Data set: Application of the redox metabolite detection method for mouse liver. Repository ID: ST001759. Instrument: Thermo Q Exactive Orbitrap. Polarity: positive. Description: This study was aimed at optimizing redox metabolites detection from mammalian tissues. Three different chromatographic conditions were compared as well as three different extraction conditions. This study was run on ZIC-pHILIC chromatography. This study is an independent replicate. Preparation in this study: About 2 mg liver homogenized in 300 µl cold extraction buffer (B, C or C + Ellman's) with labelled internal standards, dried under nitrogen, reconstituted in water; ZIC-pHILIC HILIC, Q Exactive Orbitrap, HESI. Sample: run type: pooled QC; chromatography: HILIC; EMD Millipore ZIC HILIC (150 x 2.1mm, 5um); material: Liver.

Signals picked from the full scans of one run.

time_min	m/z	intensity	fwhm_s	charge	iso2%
5.61	126.091	2.3e4	18	-	-
5.61	224.186	2.1e4	9	-	-
5.63	410.969	7.4e4	26	-	-
5.63	261.121	6.5e4	59	-	-
5.63	132.098	4.8e4	12	-	-
5.63	321.041	4.8e4	15	-	-
5.63	186.149	4.1e4	95	-	-
5.63	143.107	4.0e4	36	-	-
5.63	658.524	3.5e4	15	-	-
5.63	133.100	2.8e4	21	-	-
5.63	81.045	2.6e4	9	-	-
5.63	270.074	2.4e4	18	-	-
5.63	135.080	2.4e4	35	-	-
5.63	193.122	2.3e4	11	-	-
5.63	113.107	2.1e4	17	-	-
5.66	259.103	5.4e4	18	-	-
5.68	326.378	2.7e4	17	-	-
5.68	246.144	2.7e4	12	-	-
5.71	367.005	7.2e4	29	-	-
5.71	174.112	4.3e4	32	-	-
5.71	787.667	2.6e4	20	-	-
5.73	205.120	8.5e4	9	-	-
5.73	418.961	8.3e4	26	-	-
5.73	76.076	7.3e4	20	-	-
5.73	168.077	6.2e4	18	-	-
5.73	116.016	2.3e4	12	-	-
5.76	85.028	2.0e5	8	-	-
5.76	493.350	6.7e4	65	-	-
5.76	137.051	6.2e4	6	-	-
5.76	229.235	4.7e4	161	-	-
5.76	152.071	4.6e4	23	-	-
5.76	155.082	4.3e4	20	-	-
5.76	165.051	3.9e4	12	-	-
5.76	252.159	3.5e4	96	-	-
5.76	169.086	3.3e4	51	-	-
5.76	228.207	3.0e4	9	-	-
5.76	193.159	3.0e4	53	-	-
5.76	417.198	2.9e4	15	-	-
5.76	305.303	2.8e4	15	-	-
5.76	213.185	2.4e4	15	-	-
5.78	116.071	9.5e4	19	-	-
5.78	448.290	6.0e4	113	-	-
5.78	181.029	4.4e4	12	-	-
5.78	235.154	3.9e4	89	-	-
5.78	172.141	3.7e4	56	-	-
5.78	452.394	2.9e4	14	-	-
5.81	119.085	1.1e5	33	-	-
5.81	204.139	1.1e5	10	-	-
5.81	98.984	9.0e4	6	-	-
5.81	204.103	8.1e4	18	-	-
5.81	156.077	6.3e4	18	-	-
5.81	232.129	4.6e4	15	-	-
5.81	319.140	4.2e4	29	-	-
5.81	124.039	3.6e4	39	-	-
5.81	698.253	2.9e4	6	-	-
5.81	91.054	2.6e4	9	-	-
5.81	159.065	2.4e4	45	-	-
5.83	202.119	1.8e5	24	-	-
5.83	509.160	6.7e4	10	-	-
5.83	204.157	5.1e4	10	-	-
5.83	264.072	4.5e4	9	-	-
5.83	612.181	4.2e4	62	-	-
5.83	110.071	4.2e4	12	-	-
5.83	852.177	3.9e4	12	-	-
5.83	186.076	3.7e4	15	-	-
5.86	204.108	1.3e5	21	-	-
5.86	204.045	1.2e5	19	-	-
5.86	207.080	1.1e5	23	-	-
5.86	186.112	9.5e4	28	-	-
5.86	233.113	8.0e4	12	-	-
5.86	207.130	6.2e4	10	-	-
5.86	139.075	4.3e4	101	-	-
5.86	199.085	4.0e4	11	-	-
5.86	125.096	3.6e4	50	-	-
5.86	760.219	3.4e4	48	-	-
5.86	202.071	3.3e4	13	-	-
5.86	111.117	3.0e4	27	-	-
5.88	137.042	1.8e5	9	-	-
5.88	98.984	1.1e5	24	-	-
5.88	188.092	1.1e5	13	-	-
5.88	107.070	5.4e4	20	-	-
5.88	152.082	4.1e4	14	-	-
5.91	400.182	8.7e4	15	-	-
5.91	193.155	6.8e4	10	-	-
5.91	239.128	4.7e4	135	-	-
5.91	232.170	4.3e4	132	-	-
5.93	205.121	2.0e5	18	-	-
5.93	102.091	1.0e5	30	-	-
5.93	285.083	6.2e4	9	-	-
5.93	109.101	3.8e4	80	-	-
5.96	118.096	1.4e5	24	-	-
5.96	575.124	1.1e5	18	-	-
5.96	159.138	9.2e4	30	-	-
5.96	270.085	8.8e4	21	-	-
5.96	373.062	8.5e4	10	-	-
5.96	283.129	6.3e4	21	-	-
5.96	708.488	5.1e4	15	-	-
5.98	137.051	1.7e5	13	-	-
5.98	87.100	1.0e5	13	-	-
5.98	115.076	4.9e4	60	-	-
6.01	473.178	1.5e5	16	-	-
6.01	92.110	1.3e5	12	-	-
6.01	106.086	7.9e4	13	-	-
6.01	250.188	6.8e4	28	-	-
6.01	215.158	6.2e4	143	-	-
6.01	211.169	5.8e4	16	-	-
6.01	226.159	5.1e4	35	-	-
6.03	140.068	1.7e5	19	-	-
6.03	372.151	9.8e4	22	-	-
6.03	519.115	7.6e4	16	-	-
6.03	357.283	5.4e4	53	-	-
6.03	91.769	5.3e4	12	-	-
6.06	118.101	2.3e5	7	-	-
6.08	497.134	1.4e5	19	-	-
6.08	151.112	7.0e4	51	-	-
6.08	107.070	6.3e4	24	-	-
6.08	278.269	5.9e4	16	-	-
6.08	230.140	5.2e4	19	-	-
6.08	195.138	4.8e4	10	-	-
6.08	169.122	4.5e4	9	-	-
6.11	104.053	1.5e5	19	-	-
6.11	305.268	5.8e4	54	-	-
6.13	479.149	1.3e5	16	-	-
6.13	176.139	8.6e4	22	-	-
6.16	249.061	1.1e5	22	-	-
6.16	102.055	1.0e5	29	-	-
6.16	149.117	8.2e4	399	-	-
6.16	294.227	7.2e4	130	-	-
6.16	416.373	6.7e4	164	-	-
6.16	144.081	6.2e4	21	-	-
6.16	288.191	6.1e4	15	-	-
6.16	142.123	6.1e4	65	-	-
6.16	186.185	5.6e4	69	-	-
6.16	341.397	4.2e4	36	-	-
6.16	425.364	3.2e4	20	-	-
6.16	457.158	3.0e4	12	-	-
6.18	448.363	1.5e5	51	1	-
6.18	227.043	1.5e5	15	-	-
6.18	146.060	1.2e5	19	-	-
6.18	194.022	8.4e4	15	-	-
6.18	159.092	6.9e4	27	-	-
6.18	237.196	6.2e4	131	-	-
6.18	570.457	5.1e4	39	-	-
6.18	308.279	4.9e4	98	-	-
6.18	787.602	4.0e4	32	-	-
6.21	147.076	9.5e4	16	-	-
6.21	521.382	9.1e4	93	-	-
6.21	192.050	8.1e4	62	-	-
6.21	143.082	7.7e4	15	-	-
6.21	233.051	6.5e4	15	-	-
6.21	227.079	5.8e4	14	-	-
6.21	685.203	5.6e4	33	-	-
6.23	171.076	2.2e5	15	-	-
6.23	129.066	1.7e5	19	-	-
6.23	806.568	1.4e5	4	-	-
6.23	234.145	1.3e5	13	-	-
6.23	173.165	7.5e4	65	-	-
6.23	234.185	6.7e4	169	-	-
6.23	876.799	4.8e4	39	-	-
6.23	287.222	4.7e4	65	-	-
6.23	179.128	3.9e4	86	-	-
6.23	170.060	3.8e4	7	-	-
6.23	198.113	3.2e4	60	-	-
6.26	84.044	9.6e4	18	-	-
6.26	170.970	9.6e4	15	-	-
6.26	161.092	5.8e4	23	-	-
6.26	166.107	4.5e4	20	-	-
6.26	132.081	4.4e4	11	-	-
6.26	283.129	4.1e4	17	-	-
6.26	448.350	4.1e4	128	-	-
6.26	139.076	4.0e4	53	-	-
6.26	157.122	3.1e4	41	-	-
6.26	372.066	3.1e4	45	-	-
6.26	153.128	2.8e4	35	-	-
6.28	98.984	9.6e4	103	-	-
6.28	664.462	6.6e4	48	-	-
6.28	533.388	3.6e4	75	-	-
6.28	227.200	3.4e4	6	-	-
6.28	193.122	3.2e4	23	-	-
6.28	388.393	2.7e4	21	-	-
6.28	221.117	2.4e4	8	-	-
6.31	233.003	1.1e5	18	-	-
6.31	493.350	9.0e4	50	-	-
6.31	183.102	4.5e4	9	-	-
6.31	549.413	4.2e4	59	-	-
6.31	432.238	4.1e4	50	-	-
6.31	254.985	3.8e4	11	-	-
6.31	279.180	3.6e4	71	-	-
6.31	229.086	3.5e4	12	-	-
6.31	624.235	3.1e4	12	-	-
6.31	364.342	3.0e4	26	-	-
6.31	157.170	2.9e4	45	-	-
6.31	194.154	2.7e4	14	-	-
6.31	220.199	2.6e4	23	-	-
6.33	244.190	4.5e4	30	-	-
6.33	557.247	3.0e4	41	-	-
6.33	129.139	2.7e4	35	-	-
6.33	213.185	2.5e4	9	-	-
6.36	114.055	5.8e4	23	-	-
6.36	520.436	3.4e4	98	-	-
6.36	169.134	3.3e4	51	-	-
6.36	388.342	2.8e4	18	-	-
6.36	91.054	2.8e4	21	-	-
6.36	244.933	2.5e4	24	-	-
6.38	476.322	3.2e4	84	-	-
6.38	372.319	2.8e4	41	-	-
6.41	413.266	4.6e4	23	-	-
6.41	186.149	4.1e4	155	-	-
6.41	168.946	3.8e4	54	-	-
6.41	200.165	3.7e4	104	-	-
6.41	518.432	3.5e4	68	-	-
6.41	157.134	3.3e4	94	-	-
6.41	656.582	3.2e4	26	-	-
6.41	628.550	2.9e4	56	-	-
6.41	476.199	2.8e4	12	-	-
6.41	425.287	2.8e4	18	-	-
6.43	316.175	1.1e5	18	-	-
6.43	203.103	6.2e4	21	-	-
6.43	312.167	6.2e4	86	-	-
6.43	236.998	4.5e4	65	-	-
6.43	146.081	4.4e4	23	-	-
6.43	135.081	2.7e4	33	-	-
6.43	277.237	2.6e4	36	-	-
6.43	317.149	2.3e4	20	-	-
6.43	183.138	2.2e4	11	-	-
6.46	319.136	1.1e5	18	-	-
6.46	218.114	1.0e5	18	-	-
6.46	176.128	6.0e4	18	-	-
6.46	355.284	3.2e4	38	-	-
6.46	127.112	3.0e4	20	-	-
6.46	170.118	2.6e4	36	-	-
6.46	464.144	2.6e4	15	-	-
6.48	201.087	1.0e5	18	-	-
6.48	138.051	3.9e4	15	-	-
6.48	269.113	3.5e4	24	-	-
6.48	120.044	2.6e4	14	-	-
6.48	546.463	2.3e4	9	-	-
6.51	295.129	9.9e4	24	-	-
6.51	138.060	4.5e4	8	-	-
6.51	306.191	3.9e4	21	-	-
6.51	180.160	3.4e4	98	-	-
6.51	333.300	2.7e4	9	-	-
6.51	267.172	2.3e4	17	-	-
6.53	838.164	1.6e5	20	1	-
6.53	464.373	1.4e5	142	-	-
6.53	407.269	1.2e5	145	-	-
6.53	159.077	8.7e4	21	-	-
6.53	380.241	6.8e4	95	-	-
6.53	144.138	6.8e4	168	-	-
6.53	322.187	3.3e4	15	-	-
6.53	275.160	3.1e4	14	-	-
6.53	187.097	2.8e4	41	-	-
6.53	621.439	2.7e4	21	-	-
6.53	187.037	2.5e4	12	-	-
6.53	319.284	2.2e4	11	-	-
6.56	111.055	8.4e4	18	-	-
6.56	196.980	6.8e4	30	-	-
6.56	437.345	4.9e4	50	-	-
6.56	448.290	4.8e4	146	-	-
6.56	138.061	4.3e4	14	-	-
6.56	154.086	3.9e4	33	-	-
6.58	139.018	8.3e4	44	-	-
6.58	195.061	4.3e4	26	-	-
6.58	340.972	3.6e4	23	-	-
6.58	277.180	3.3e4	42	-	-
6.58	212.165	2.6e4	11	-	-
6.58	197.117	2.2e4	8	-	-
6.61	244.093	1.3e5	20	-	-
6.61	204.087	1.2e5	60	-	-
6.61	191.103	1.1e5	24	-	-
6.61	266.075	9.6e4	23	-	-
6.61	465.377	4.8e4	92	-	-
6.61	162.113	4.5e4	41	-	-
6.61	222.098	4.3e4	62	-	-
6.61	186.076	3.9e4	47	-	-
6.61	221.138	3.8e4	56	-	-
6.61	312.362	3.6e4	66	-	-
6.61	214.192	2.9e4	17	-	-
6.61	117.960	2.8e4	32	-	-
6.61	784.581	2.7e4	35	-	-
6.61	186.113	2.3e4	14	-	-
6.63	112.051	1.2e5	21	-	-
6.63	141.066	8.1e4	26	-	-
6.63	156.138	5.2e4	151	-	-
6.63	451.007	4.5e4	15	-	-
6.63	374.063	3.2e4	29	-	-
6.63	494.352	2.8e4	23	-	-
6.63	137.096	2.3e4	32	-	-
6.66	174.998	2.0e5	24	-	-
6.66	205.118	1.3e5	18	-	-
6.66	217.068	3.9e4	17	-	-
6.66	74.098	3.8e4	17	-	-
6.66	306.118	2.7e4	14	-	-
6.66	213.123	2.5e4	63	-	-
6.66	477.399	2.3e4	8	-	-
6.68	229.155	7.6e4	21	-	-
6.68	213.085	2.8e4	9	-	-
6.68	223.169	2.5e4	15	-	-
6.68	493.408	2.2e4	8	-	-
6.71	178.035	4.8e4	129	-	-
6.71	170.165	3.9e4	86	-	-
6.71	289.273	3.8e4	143	-	-
6.71	138.091	3.6e4	137	-	-
6.71	122.060	3.2e4	68	-	-
6.71	249.206	3.0e4	51	-	-
6.71	220.133	2.9e4	44	-	-
6.71	360.202	2.8e4	8	-	-
6.71	229.199	2.2e4	23	-	-
6.73	187.108	1.0e5	24	-	-
6.73	245.161	6.5e4	21	-	-
6.73	246.095	3.8e4	23	-	-
6.73	283.126	3.6e4	12	-	-
6.73	211.181	2.3e4	23	-	-
6.73	224.186	2.1e4	23	-	-
6.76	224.113	4.5e4	41	-	-
6.76	252.159	3.2e4	42	-	-
6.76	136.112	2.3e4	15	-	-
6.78	203.184	3.7e4	54	-	-
6.78	614.483	2.5e4	47	-	-
6.78	388.394	2.4e4	14	-	-
6.78	189.149	2.4e4	12	-	-
6.78	120.045	2.3e4	8	-	-
6.78	211.097	2.2e4	26	-	-
6.81	175.023	2.3e5	20	-	-
6.81	139.123	2.1e5	30	-	-
6.81	197.005	1.5e5	18	-	-
6.81	105.074	1.1e5	18	-	-
6.81	218.987	7.2e4	21	-	-
6.81	141.139	4.1e4	29	-	-
6.81	153.041	4.1e4	17	-	-
6.81	160.024	2.9e4	21	-	-
6.81	149.100	2.6e4	9	-	-
6.81	275.164	2.5e4	8	-	-
6.83	282.120	1.8e5	23	-	-
6.83	367.143	5.8e4	20	-	-
6.83	435.300	5.6e4	100	-	-
6.83	267.059	5.0e4	18	-	-
6.83	282.083	3.7e4	18	-	-
6.83	760.219	3.5e4	62	-	-
6.83	322.910	2.8e4	26	-	-
6.83	164.136	2.7e4	29	-	-
6.83	164.107	2.4e4	18	-	-
6.83	316.188	2.3e4	20	-	-
6.86	188.128	1.3e5	23	-	-
6.86	119.086	1.1e5	8	-	-
6.86	476.395	8.9e4	101	-	-
6.86	220.118	3.2e4	24	-	-
6.86	234.149	2.2e4	17	-	-
6.88	155.118	4.6e4	131	-	-
6.88	185.165	4.5e4	39	-	-
6.88	128.071	3.5e4	60	-	-
6.88	188.103	3.0e4	17	-	-
6.88	124.039	2.9e4	50	-	-
6.88	195.138	2.7e4	38	-	-
6.88	234.982	2.5e4	17	-	-
6.88	457.158	2.4e4	14	-	-
6.91	127.050	2.0e5	18	-	-
6.91	183.149	1.1e5	54	-	-
6.93	139.112	4.4e4	161	-	-
6.96	124.087	2.1e5	39	-	-
6.96	304.103	2.0e5	20	1	-
6.96	175.072	1.9e5	17	-	-
6.96	244.079	1.4e5	42	-	-
6.96	158.045	1.1e5	18	-	-
6.96	197.053	9.9e4	18	-	-
6.96	257.074	7.0e4	18	-	-
6.96	144.928	6.6e4	66	-	-
6.96	177.087	6.4e4	21	-	-
6.96	118.090	3.1e4	15	-	-
6.96	127.112	2.9e4	69	-	-
6.96	202.922	2.6e4	23	-	-
6.98	217.118	6.7e4	26	-	-
6.98	166.098	3.9e4	128	-	-
6.98	191.128	3.2e4	89	-	-
6.98	522.384	3.1e4	51	-	-
6.98	214.192	3.1e4	15	-	-
6.98	234.918	2.6e4	65	-	-
7.01	376.059	2.6e4	9	-	-
7.04	120.091	2.6e4	17	-	-
7.04	126.103	2.5e4	8	-	-
7.04	213.185	2.5e4	39	-	-
7.06	616.176	1.0e5	75	1	-
7.06	139.018	7.9e4	11	-	-
7.06	390.076	7.7e4	17	-	-
7.06	129.102	6.4e4	21	-	-
7.06	237.052	4.8e4	14	-	-
7.06	118.082	4.7e4	20	-	-
7.06	192.074	3.3e4	18	-	-
7.06	876.798	3.0e4	12	-	-
7.06	267.039	2.7e4	12	-	-
7.06	144.175	2.5e4	41	-	-
7.06	111.117	2.2e4	38	-	-
7.09	124.100	2.1e5	20	-	-
7.09	120.066	1.9e5	24	-	-
7.09	162.050	1.5e5	20	-	-
7.09	202.043	8.7e4	17	-	-
7.09	118.091	4.5e4	12	-	-
7.09	156.102	2.6e4	26	-	-
7.09	120.044	2.4e4	14	-	-
7.11	188.054	1.0e5	33	-	-
